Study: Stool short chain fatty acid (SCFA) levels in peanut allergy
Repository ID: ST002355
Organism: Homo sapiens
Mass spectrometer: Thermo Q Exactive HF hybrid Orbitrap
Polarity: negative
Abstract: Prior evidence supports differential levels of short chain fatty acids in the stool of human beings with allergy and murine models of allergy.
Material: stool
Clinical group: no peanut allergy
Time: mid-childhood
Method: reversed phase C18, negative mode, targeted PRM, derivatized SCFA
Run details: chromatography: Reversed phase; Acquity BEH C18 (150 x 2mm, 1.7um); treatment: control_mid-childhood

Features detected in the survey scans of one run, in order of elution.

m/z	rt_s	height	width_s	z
232.9348	491	2.3e4	8	-
325.9935	491	2.3e4	8	-
174.9974	491	2.1e4	2	-
294.9536	491	2.0e4	20	-
173.0813	491	1.8e4	4	-
180.9230	491	1.4e4	17	-
486.1774	491	2.8e4	4	-
427.9887	492	2.3e4	5	-
180.8991	492	2.2e4	8	-
320.8866	492	1.8e4	35	-
181.0157	492	1.4e4	2	-
154.9897	492	1.2e4	27	-
395.9090	493	1.8e4	27	-
204.9664	493	1.4e4	2	-
376.1155	494	1.8e4	3	-
235.9904	494	1.2e4	2	-
250.8876	494	1.0e4	60	-
199.9359	494	8.9e3	39	-
323.9096	494	7.9e3	2	-
398.0974	494	2.1e4	2	-
394.8915	494	1.8e4	55	-
194.0567	494	1.4e4	39	-
240.9109	494	1.3e4	39	-
339.9113	494	1.1e4	2	-
199.8990	494	1.1e4	2	-
250.1450	494	1.0e4	27	-
351.1313	494	9.8e3	2	-
287.9059	494	8.7e3	59	-
322.9746	494	8.2e3	2	-
327.8973	494	5.2e3	1	-
320.9771	494	2.6e4	3	-
174.9151	494	1.9e4	3	-
178.8148	494	1.7e4	4	-
343.8675	494	1.4e4	48	-
294.9855	494	1.2e4	9	-
321.9042	494	9.8e3	59	-
356.9413	494	9.1e3	3	-
389.8922	494	8.6e3	14	-
208.0725	494	7.3e3	4	-
180.8123	494	6.7e3	4	-
